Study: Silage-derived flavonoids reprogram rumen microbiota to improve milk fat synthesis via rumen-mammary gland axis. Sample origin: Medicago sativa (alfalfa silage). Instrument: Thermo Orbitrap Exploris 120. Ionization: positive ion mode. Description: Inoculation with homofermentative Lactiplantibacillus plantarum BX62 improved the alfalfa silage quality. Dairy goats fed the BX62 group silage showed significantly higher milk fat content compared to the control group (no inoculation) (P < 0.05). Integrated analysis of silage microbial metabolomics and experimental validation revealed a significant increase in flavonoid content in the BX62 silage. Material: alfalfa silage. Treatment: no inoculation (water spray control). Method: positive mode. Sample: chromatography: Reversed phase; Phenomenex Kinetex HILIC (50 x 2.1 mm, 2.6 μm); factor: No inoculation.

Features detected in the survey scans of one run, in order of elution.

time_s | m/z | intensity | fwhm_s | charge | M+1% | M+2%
32 | 306.0825 | 4.3e6 | 5 | - | - | -
32 | 99.5072 | 3.4e6 | 7 | - | - | -
32 | 471.1620 | 2.9e6 | 5 | 1 | 33 | -
32 | 91.0359 | 2.2e6 | 8 | - | - | -
32 | 217.0383 | 2.0e6 | 7 | - | - | -
32 | 354.0860 | 1.9e6 | 5 | - | - | -
32 | 516.1398 | 1.5e6 | 5 | - | - | -
33 | 88.1119 | 2.5e6 | 5 | - | - | -
33 | 200.0593 | 1.9e6 | 7 | - | - | -
33 | 200.0230 | 2.6e6 | 7 | - | - | -
33 | 192.0879 | 1.8e6 | 19 | - | - | -
33 | 158.0125 | 1.4e6 | 7 | - | - | -
34 | 120.0206 | 4.9e6 | 7 | - | - | -
34 | 156.9806 | 4.7e6 | 7 | - | - | -
34 | 108.5125 | 3.6e6 | 6 | - | - | -
34 | 85.5279 | 2.7e6 | 7 | - | - | -
34 | 124.5257 | 1.8e6 | 8 | - | - | -
34 | 110.0600 | 1.3e6 | 3 | - | - | -
34 | 247.0489 | 5.1e6 | 10 | - | - | -
34 | 148.0602 | 4.5e6 | 12 | - | - | -
34 | 111.0152 | 3.7e6 | 5 | - | - | -
34 | 307.0336 | 3.1e6 | 10 | - | - | -
34 | 219.0538 | 1.7e6 | 8 | - | - | -
34 | 135.0839 | 3.3e6 | 9 | - | - | -
35 | 181.0283 | 2.5e6 | 7 | - | - | -
35 | 90.5068 | 1.5e6 | 6 | - | - | -
35 | 175.1188 | 1.5e6 | 11 | - | - | -
35 | 124.0283 | 1.2e6 | 5 | - | - | -
35 | 123.5942 | 1.2e6 | 7 | - | - | -
35 | 89.5066 | 3.6e6 | 7 | - | - | -
35 | 213.9796 | 2.1e6 | 4 | - | - | -
35 | 130.6021 | 1.7e6 | 7 | - | - | -
35 | 134.0447 | 6.8e6 | 6 | - | - | -
35 | 158.9965 | 2.2e6 | 8 | - | - | -
35 | 179.1101 | 1.8e6 | 8 | - | - | -
35 | 130.0499 | 1.7e6 | 12 | - | - | -
35 | 76.0392 | 1.5e6 | 12 | - | - | -
36 | 127.0501 | 5.1e6 | 4 | - | - | -
36 | 113.0345 | 2.1e6 | 32 | - | - | -
37 | 221.0920 | 9.6e6 | 4 | 1 | 12 | -
37 | 289.1394 | 7.4e6 | 3 | - | - | -
37 | 248.0767 | 5.7e6 | 4 | - | - | -
37 | 272.1603 | 3.2e6 | 2 | - | - | -
37 | 280.0265 | 3.1e6 | 4 | - | - | -
37 | 258.0737 | 2.9e6 | 7 | - | - | -
37 | 451.6515 | 1.6e6 | 2 | - | - | -
37 | 327.1659 | 1.6e6 | 3 | - | - | -
37 | 208.1329 | 1.5e6 | 3 | - | - | -
37 | 206.0844 | 9.9e6 | 2 | - | - | -
37 | 281.1494 | 9.6e6 | 3 | 1 | 15 | -
37 | 300.1552 | 8.5e6 | 2 | 1 | 15 | -
37 | 146.1174 | 8.0e6 | 3 | - | - | -
37 | 342.1659 | 7.9e6 | 2 | 1 | 15 | -
37 | 203.0814 | 7.4e6 | 4 | 1 | 18 | -
37 | 167.0840 | 7.1e6 | 2 | - | - | -
37 | 550.1632 | 6.7e6 | 2 | 1 | 41 | 21
37 | 107.0490 | 6.7e6 | 3 | - | - | -
37 | 342.1405 | 6.6e6 | 2 | - | - | -
37 | 441.2344 | 6.5e6 | 2 | - | - | -
37 | 265.0582 | 6.3e6 | 2 | - | - | -
37 | 227.1026 | 5.9e6 | 2 | - | - | -
37 | 238.1108 | 5.6e6 | 2 | - | - | -
37 | 267.1105 | 5.6e6 | 2 | - | - | -
37 | 583.2441 | 5.6e6 | 2 | 1 | 32 | -
37 | 429.2706 | 5.5e6 | 2 | - | - | -
37 | 268.1040 | 5.3e6 | 7 | 1 | 18 | -
37 | 314.1234 | 4.8e6 | 2 | - | - | -
37 | 357.2132 | 4.5e6 | 18 | - | - | -
37 | 286.1761 | 4.3e6 | 9 | - | - | -
37 | 443.2865 | 4.2e6 | 2 | - | - | -
37 | 307.1684 | 4.1e6 | 2 | - | - | -
37 | 70.0651 | 4.1e6 | 6 | - | - | -
37 | 217.1543 | 3.9e6 | 3 | - | - | -
37 | 167.0825 | 3.8e6 | 2 | - | - | -
37 | 367.1975 | 3.7e6 | 2 | - | - | -
37 | 240.1089 | 3.6e6 | 2 | - | - | -
37 | 288.1916 | 3.6e6 | 3 | - | - | -
37 | 699.2703 | 3.5e6 | 2 | - | - | -
37 | 567.2664 | 3.3e6 | 2 | 1 | 47 | -
37 | 91.0541 | 3.0e6 | 3 | - | - | -
37 | 685.2815 | 2.9e6 | 2 | 1 | 48 | -
37 | 385.0844 | 2.6e6 | 2 | - | - | -
37 | 443.6629 | 2.6e6 | 2 | - | - | -
37 | 216.1360 | 2.4e6 | 2 | - | - | -
37 | 185.0597 | 2.4e6 | 4 | - | - | -
37 | 123.0333 | 2.3e6 | 3 | - | - | -
37 | 260.1604 | 2.3e6 | 3 | - | - | -
37 | 228.0667 | 2.2e6 | 1 | - | - | -
37 | 418.1647 | 2.2e6 | 2 | - | - | -
37 | 308.1003 | 2.2e6 | 2 | - | - | -
37 | 244.0400 | 2.2e6 | 2 | - | - | -
37 | 234.0985 | 2.1e6 | 2 | - | - | -
37 | 332.2177 | 2.1e6 | 3 | - | - | -
37 | 413.1557 | 2.1e6 | 2 | - | - | -
37 | 281.1134 | 2.1e6 | 3 | - | - | -
37 | 364.1631 | 2.1e6 | 3 | - | - | -
37 | 455.2501 | 2.0e6 | 2 | - | - | -
37 | 210.0502 | 2.0e6 | 4 | - | - | -
37 | 346.1970 | 2.0e6 | 4 | - | - | -
37 | 353.1343 | 2.0e6 | 3 | - | - | -
37 | 209.0922 | 1.9e6 | 3 | - | - | -
37 | 287.1238 | 1.9e6 | 2 | - | - | -
37 | 441.1867 | 1.8e6 | 2 | - | - | -
37 | 290.1705 | 1.8e6 | 3 | - | - | -
37 | 269.1257 | 1.8e6 | 2 | - | - | -
37 | 202.1439 | 1.7e6 | 2 | - | - | -
37 | 683.2925 | 1.7e6 | 2 | - | - | -
37 | 595.2076 | 1.7e6 | 1 | - | - | -
37 | 230.1516 | 1.7e6 | 2 | - | - | -
37 | 292.1277 | 1.7e6 | 3 | - | - | -
37 | 275.0432 | 1.6e6 | 3 | - | - | -
37 | 303.1661 | 1.5e6 | 3 | - | - | -
37 | 222.0436 | 1.4e6 | 4 | - | - | -
37 | 276.0662 | 1.4e6 | 2 | - | - | -
37 | 423.1439 | 1.4e6 | 3 | - | - | -
37 | 347.1810 | 1.4e6 | 3 | - | - | -
37 | 259.0682 | 1.4e6 | 2 | - | - | -
37 | 259.1286 | 1.4e6 | 2 | - | - | -
37 | 118.0650 | 1.3e6 | 2 | - | - | -
37 | 246.1336 | 1.3e6 | 7 | - | - | -
37 | 324.1546 | 1.3e6 | 3 | - | - | -
37 | 380.0966 | 1.3e6 | 2 | - | - | -
37 | 329.1820 | 1.2e6 | 3 | - | - | -
37 | 202.1073 | 1.2e6 | 6 | - | - | -
37 | 387.1875 | 1.2e6 | 3 | - | - | -
37 | 317.1343 | 6.4e6 | 2 | - | - | -
37 | 328.1389 | 5.9e6 | 2 | - | - | -
37 | 95.0490 | 4.9e6 | 3 | - | - | -
37 | 254.1388 | 4.4e6 | 3 | - | - | -
37 | 249.0851 | 3.7e6 | 2 | - | - | -
37 | 79.0541 | 3.5e6 | 3 | - | - | -
37 | 360.2015 | 3.1e6 | 2 | - | - | -
37 | 287.1749 | 2.6e6 | 2 | - | - | -
37 | 330.2024 | 2.6e6 | 3 | - | - | -
37 | 282.1337 | 2.6e6 | 2 | - | - | -
37 | 295.1287 | 2.3e6 | 3 | - | - | -
37 | 77.0387 | 2.3e6 | 3 | - | - | -
37 | 348.1905 | 2.2e6 | 2 | - | - | -
37 | 344.1816 | 2.2e6 | 3 | - | - | -
37 | 210.0988 | 2.2e6 | 2 | - | - | -
37 | 358.1971 | 2.2e6 | 3 | - | - | -
37 | 489.2339 | 2.1e6 | 2 | - | - | -
37 | 219.0761 | 2.1e6 | 3 | - | - | -
37 | 300.1917 | 2.1e6 | 4 | - | - | -
37 | 318.1658 | 1.9e6 | 5 | - | - | -
37 | 322.1500 | 1.8e6 | 3 | - | - | -
37 | 121.0780 | 1.7e6 | 2 | - | - | -
37 | 336.1547 | 1.7e6 | 2 | - | - | -
37 | 253.1524 | 1.7e6 | 2 | - | - | -
37 | 357.2499 | 1.7e6 | 7 | - | - | -
37 | 381.2132 | 1.6e6 | 2 | - | - | -
37 | 260.0924 | 1.5e6 | 2 | - | - | -
37 | 325.0795 | 1.5e6 | 2 | - | - | -
37 | 209.1284 | 1.3e6 | 3 | - | - | -
37 | 364.1854 | 1.3e6 | 2 | - | - | -
37 | 193.0967 | 1.3e6 | 2 | - | - | -
37 | 556.1729 | 1.3e6 | 2 | - | - | -
37 | 123.0937 | 1.3e6 | 2 | - | - | -
37 | 195.1223 | 1.3e6 | 2 | - | - | -
37 | 515.2184 | 1.3e6 | 1 | - | - | -
37 | 285.0847 | 1.2e6 | 2 | - | - | -
37 | 538.1844 | 1.2e6 | 1 | - | - | -
38 | 316.2117 | 2.7e6 | 2 | - | - | -
38 | 243.1338 | 2.0e6 | 4 | - | - | -
38 | 332.1816 | 1.7e6 | 10 | - | - | -
38 | 459.0897 | 1.3e6 | 2 | - | - | -
38 | 180.0879 | 4.1e6 | 5 | - | - | -
38 | 187.1441 | 2.8e6 | 38 | - | - | -
38 | 178.1222 | 2.6e6 | 4 | - | - | -
38 | 323.1604 | 2.5e6 | 2 | - | - | -
38 | 210.1126 | 2.0e6 | 3 | - | - | -
38 | 302.2071 | 1.9e6 | 9 | - | - | -
38 | 196.0369 | 1.9e6 | 2 | - | - | -
38 | 226.0239 | 1.8e6 | 10 | - | - | -
38 | 233.0785 | 1.8e6 | 3 | - | - | -
38 | 280.1289 | 1.5e6 | 5 | - | - | -
38 | 246.0559 | 1.4e6 | 2 | - | - | -
38 | 217.1043 | 1.3e6 | 4 | - | - | -
38 | 398.1417 | 1.3e6 | 2 | - | - | -
38 | 220.0843 | 1.3e6 | 4 | - | - | -
39 | 223.1076 | 8.0e6 | 4 | - | - | -
39 | 194.1036 | 6.0e6 | 4 | - | - | -
39 | 158.0812 | 4.0e6 | 3 | - | - | -
39 | 230.0819 | 3.2e6 | 3 | - | - | -
39 | 180.0630 | 2.2e6 | 2 | - | - | -
39 | 191.0734 | 2.0e6 | 3 | - | - | -
39 | 276.0502 | 1.3e6 | 3 | - | - | -
39 | 306.1448 | 2.3e6 | 4 | - | - | -
39 | 201.0732 | 1.4e6 | 2 | - | - | -
39 | 356.1340 | 1.4e6 | 5 | - | - | -
39 | 298.1285 | 9.9e6 | 4 | 1 | 14 | -
39 | 100.0756 | 5.4e6 | 3 | - | - | -
39 | 267.1338 | 3.0e6 | 5 | - | - | -
39 | 394.1976 | 2.2e6 | 4 | - | - | -
39 | 175.0863 | 1.5e6 | 7 | - | - | -
40 | 200.0916 | 2.6e6 | 3 | - | - | -
40 | 216.1231 | 2.1e6 | 5 | - | - | -
40 | 251.1013 | 1.9e6 | 5 | - | - | -
40 | 230.0701 | 1.5e6 | 7 | - | - | -
40 | 224.1141 | 1.4e6 | 6 | - | - | -
40 | 348.1765 | 1.2e6 | 4 | - | - | -
40 | 184.0818 | 5.7e6 | 10 | - | - | -
40 | 229.1184 | 5.7e6 | 3 | - | - | -
40 | 130.6021 | 1.5e6 | 16 | - | - | -
40 | 76.0393 | 1.3e6 | 23 | - | - | -
40 | 132.1059 | 1.8e6 | 2 | - | - | -
40 | 175.1189 | 1.4e6 | 17 | - | - | -
40 | 143.0553 | 1.3e6 | 8 | - | - | -
41 | 134.0447 | 6.0e6 | 15 | - | - | -
41 | 342.1184 | 2.9e6 | 3 | 1 | 17 | -
41 | 344.2071 | 1.6e6 | 3 | - | - | -
41 | 128.0762 | 1.2e6 | 16 | - | - | -
41 | 261.0735 | 8.3e6 | 3 | 1 | 11 | 9
41 | 223.1175 | 2.4e6 | 3 | - | - | -
41 | 203.1129 | 2.3e6 | 14 | - | - | -
41 | 457.1720 | 2.1e6 | 6 | - | - | -
41 | 388.1957 | 1.5e6 | 3 | - | - | -
42 | 277.1048 | 4.6e6 | 4 | 1 | 13 | -
42 | 91.0359 | 1.6e6 | 14 | - | - | -
42 | 161.0658 | 1.2e6 | 10 | - | - | -
42 | 247.1114 | 1.8e6 | 5 | - | - | -
42 | 89.1072 | 4.7e6 | 35 | - | - | -
42 | 159.0327 | 4.5e6 | 50 | - | - | -
42 | 304.1504 | 3.3e6 | 7 | 1 | 14 | -
42 | 200.0593 | 2.1e6 | 20 | - | - | -
42 | 179.1103 | 1.8e6 | 17 | - | - | -
42 | 198.0762 | 1.3e6 | 5 | - | - | -
43 | 216.0864 | 1.6e6 | 5 | - | - | -
43 | 242.1000 | 4.6e6 | 4 | - | - | -
43 | 123.5942 | 1.4e6 | 13 | - | - | -
43 | 179.1283 | 1.2e6 | 31 | - | - | -
44 | 293.1134 | 1.3e6 | 4 | - | - | -
44 | 263.1390 | 7.1e6 | 9 | - | - | -
45 | 281.0994 | 1.7e6 | 4 | - | - | -
45 | 265.1547 | 4.3e6 | 10 | 1 | 15 | -
45 | 115.5204 | 2.5e6 | 8 | - | - | -
45 | 281.1134 | 2.1e6 | 5 | - | - | -
45 | 127.0284 | 1.6e6 | 7 | - | - | -
45 | 328.2236 | 1.2e6 | 21 | - | - | -
45 | 170.9964 | 1.2e6 | 6 | - | - | -
46 | 80.0494 | 7.1e6 | 76 | - | - | -
46 | 131.0703 | 2.6e6 | 10 | - | - | -
46 | 212.0231 | 1.5e6 | 6 | - | - | -
46 | 171.0627 | 3.3e6 | 9 | - | - | -
46 | 106.5150 | 2.1e6 | 6 | - | - | -
46 | 227.9955 | 1.9e6 | 6 | - | - | -
46 | 456.2135 | 1.3e6 | 5 | - | - | -
47 | 115.0390 | 4.2e6 | 6 | - | - | -
47 | 217.0385 | 1.6e6 | 7 | - | - | -
47 | 192.0691 | 3.2e6 | 4 | - | - | -
47 | 155.0315 | 2.6e6 | 6 | - | - | -
47 | 214.0508 | 2.3e6 | 5 | - | - | -
48 | 160.0968 | 4.4e6 | 6 | - | - | -
48 | 182.0785 | 3.1e6 | 6 | - | - | -
48 | 142.0863 | 1.5e6 | 6 | - | - | -
48 | 101.0596 | 3.7e6 | 6 | - | - | -
48 | 229.1491 | 1.7e6 | 10 | - | - | -
48 | 114.0913 | 1.6e6 | 5 | - | - | -
50 | 218.1023 | 9.7e6 | 4 | 1 | 9 | -
50 | 240.0842 | 8.6e6 | 4 | 1 | 9 | -
50 | 245.1860 | 6.5e6 | 12 | - | - | -
50 | 200.0918 | 2.6e6 | 4 | 1 | 12 | -
50 | 256.0582 | 1.7e6 | 4 | 1 | 15 | -
50 | 149.0415 | 1.2e6 | 5 | - | - | -
51 | 307.0926 | 1.9e6 | 9 | - | - | -
51 | 438.1907 | 1.2e6 | 18 | - | - | -
51 | 376.1866 | 7.2e6 | 13 | 1 | 21 | -
51 | 81.0698 | 2.4e6 | 10 | - | - | -
51 | 199.0576 | 1.2e6 | 12 | - | - | -
51 | 422.1921 | 4.0e6 | 9 | 1 | 22 | -
52 | 261.1309 | 8.0e6 | 7 | 1 | 11 | -
52 | 239.1488 | 3.5e6 | 6 | 1 | 12 | -
52 | 427.2074 | 1.3e6 | 4 | 1 | 26 | -
53 | 112.0868 | 4.7e6 | 20 | - | - | -
53 | 102.0912 | 8.0e6 | 17 | - | - | -
53 | 70.0651 | 1.5e6 | 3 | - | - | -
54 | 261.1444 | 9.6e6 | 8 | 1 | 13 | -
54 | 112.0868 | 5.3e6 | 4 | - | - | -
55 | 139.0728 | 2.6e6 | 9 | - | - | -
57 | 90.0548 | 4.6e6 | 32 | - | - | -
57 | 70.0650 | 1.3e6 | 3 | - | - | -
58 | 251.1365 | 8.4e6 | 28 | 1 | 7 | -
58 | 188.0791 | 6.9e6 | 10 | - | - | -
58 | 303.0651 | 3.1e6 | 12 | - | - | -
58 | 130.0648 | 3.0e6 | 13 | - | - | -
58 | 216.0317 | 2.1e6 | 117 | - | - | -
58 | 147.0631 | 1.6e6 | 12 | - | - | -
58 | 231.1602 | 1.4e6 | 26 | - | - | -
58 | 115.0542 | 1.3e6 | 2 | - | - | -
58 | 295.1651 | 2.3e6 | 36 | - | - | -
58 | 252.1463 | 1.8e6 | 18 | - | - | -
58 | 431.1695 | 1.8e6 | 10 | - | - | -
59 | 144.0807 | 5.9e6 | 13 | - | - | -
59 | 112.0867 | 4.5e6 | 2 | 1 | 8 | -
59 | 102.0912 | 6.5e6 | 4 | - | - | -
59 | 118.0649 | 1.7e6 | 12 | - | - | -
60 | 243.0528 | 6.8e6 | 13 | - | - | -
60 | 206.0945 | 4.7e6 | 13 | - | - | -
60 | 159.0916 | 3.3e6 | 12 | - | - | -
60 | 143.0726 | 2.6e6 | 12 | 1 | 14 | -
60 | 262.1186 | 2.3e6 | 16 | 1 | 19 | -
60 | 130.0862 | 2.2e6 | 44 | - | - | -
60 | 249.0608 | 2.1e6 | 14 | - | - | -
60 | 463.1061 | 1.6e6 | 11 | 1 | 29 | 24
60 | 161.1073 | 1.6e6 | 15 | - | - | -
60 | 667.1959 | 1.4e6 | 6 | 1 | 43 | 35
60 | 117.0575 | 1.3e6 | 12 | - | - | -
60 | 319.0374 | 3.0e6 | 12 | - | - | -
60 | 132.0806 | 1.8e6 | 13 | - | - | -
60 | 447.1337 | 1.5e6 | 11 | - | - | -
61 | 189.0685 | 4.0e6 | 12 | - | - | -
61 | 221.0918 | 2.7e6 | 14 | - | - | -
61 | 115.0542 | 1.2e6 | 2 | - | - | -
62 | 112.0868 | 4.9e6 | 50 | - | - | -
62 | 188.0558 | 3.5e6 | 12 | - | - | -
62 | 205.0805 | 2.0e6 | 12 | - | - | -
62 | 188.0814 | 5.7e6 | 4 | - | - | -
63 | 295.1287 | 6.3e6 | 7 | 1 | 15 | -
63 | 533.1765 | 2.8e6 | 12 | - | - | -
64 | 102.0912 | 8.8e6 | 7 | - | - | -
65 | 81.0334 | 3.6e6 | 72 | - | - | -
66 | 79.0211 | 3.8e6 | 128 | - | - | -
66 | 351.0687 | 3.5e6 | 7 | 1 | 16 | -
67 | 311.0761 | 2.4e6 | 7 | 1 | 18 | -
67 | 70.0651 | 1.3e6 | 32 | - | - | -
70 | 102.0912 | 7.5e6 | 8 | - | - | -
71 | 218.1022 | 4.1e6 | 15 | 1 | 11 | -
72 | 158.9724 | 1.3e6 | 100 | - | - | -
73 | 305.1572 | 1.7e6 | 20 | - | - | -
76 | 115.0753 | 1.4e6 | 24 | - | - | -
78 | 102.0913 | 8.1e6 | 3 | - | - | -
82 | 212.0893 | 2.6e6 | 29 | - | - | -
85 | 102.0912 | 7.5e6 | 6 | - | - | -
87 | 83.0855 | 5.1e6 | 20 | - | - | -
87 | 217.0747 | 1.4e6 | 32 | 1 | 11 | -
89 | 81.5205 | 7.4e6 | 10 | - | - | -
89 | 200.9965 | 1.3e6 | 102 | - | - | -
90 | 102.0912 | 7.5e6 | 3 | - | - | -
90 | 233.0472 | 2.2e6 | 24 | - | - | -
91 | 102.0912 | 6.7e6 | 3 | - | - | -
93 | 265.1547 | 5.6e6 | 34 | 1 | 15 | -
95 | 102.0912 | 6.5e6 | 2 | - | - | -
96 | 141.0885 | 3.4e6 | 45 | - | - | -
97 | 102.0912 | 8.0e6 | 3 | - | - | -
99 | 81.5205 | 6.7e6 | 3 | - | - | -
100 | 102.0912 | 6.6e6 | 4 | - | - | -
100 | 175.0051 | 2.6e6 | 85 | - | - | -
106 | 102.0912 | 6.8e6 | 4 | - | - | -
108 | 157.9746 | 2.1e6 | 92 | - | - | -
111 | 81.5205 | 6.5e6 | 5 | - | - | -
112 | 118.0861 | 3.9e6 | 108 | - | - | -
112 | 192.9922 | 2.2e6 | 81 | 1 | 5 | -
112 | 145.0495 | 1.5e6 | 102 | - | - | -
112 | 102.0912 | 6.8e6 | 5 | - | - | -
115 | 132.9582 | 2.0e6 | 67 | - | - | -
115 | 102.0912 | 6.4e6 | 2 | - | - | -
118 | 102.0912 | 7.2e6 | 5 | - | - | -
120 | 81.5205 | 6.8e6 | 6 | - | - | -
122 | 102.0912 | 6.8e6 | 4 | - | - | -
124 | 86.0963 | 9.2e6 | 11 | - | - | -
124 | 121.0075 | 1.4e6 | 74 | - | - | -
124 | 285.1177 | 1.2e6 | 86 | - | - | -
124 | 81.5205 | 7.0e6 | 3 | - | - | -
127 | 235.0393 | 2.6e6 | 114 | - | - | -
127 | 199.0011 | 3.2e6 | 108 | - | - | -
127 | 86.0963 | 8.8e6 | 5 | - | - | -
129 | 81.5205 | 8.4e6 | 5 | - | - | -
130 | 102.0912 | 7.6e6 | 5 | - | - | -
130 | 173.9847 | 1.8e6 | 92 | - | - | -
130 | 153.9788 | 1.5e6 | 104 | - | - | -
132 | 163.0181 | 9.5e6 | 66 | - | - | -
132 | 86.0963 | 8.9e6 | 4 | - | - | -
132 | 186.0340 | 8.4e6 | 16 | 1 | 7 | -
132 | 205.0651 | 7.8e6 | 68 | - | - | -
132 | 197.0007 | 6.3e6 | 126 | - | - | -
132 | 145.0075 | 1.5e6 | 54 | - | - | -
132 | 215.0239 | 1.2e6 | 85 | - | - | -
133 | 244.0977 | 5.5e6 | 20 | - | - | -
133 | 81.5205 | 9.6e6 | 4 | - | - | -
133 | 190.1073 | 3.2e6 | 15 | 1 | 9 | -
133 | 144.0235 | 1.4e6 | 48 | - | - | -
134 | 205.0892 | 5.0e6 | 15 | 1 | 11 | -
136 | 122.0963 | 1.3e6 | 8 | - | - | -
137 | 382.1078 | 1.3e6 | 8 | 1 | 19 | -
138 | 321.1311 | 7.3e6 | 5 | 1 | 13 | 6
138 | 333.0169 | 2.0e6 | 11 | - | - | -
138 | 100.0755 | 2.4e6 | 9 | - | - | -
139 | 247.1077 | 8.3e6 | 7 | 1 | 15 | -
139 | 86.0963 | 7.9e6 | 7 | - | - | -
139 | 697.2722 | 2.4e6 | 4 | 1 | 43 | 11
139 | 288.1919 | 1.2e6 | 7 | - | - | -
140 | 304.1292 | 2.4e6 | 5 | - | - | -
140 | 328.2233 | 1.5e6 | 11 | - | - | -
140 | 304.1395 | 1.4e6 | 7 | - | - | -
140 | 317.1817 | 1.2e6 | 5 | - | - | -
140 | 80.0494 | 9.8e6 | 14 | - | - | -
140 | 291.1019 | 1.9e6 | 6 | 1 | 14 | -
140 | 236.0953 | 1.7e6 | 7 | - | - | -
141 | 129.0546 | 8.7e6 | 6 | 1 | 7 | -
141 | 191.0289 | 2.4e6 | 6 | - | - | -
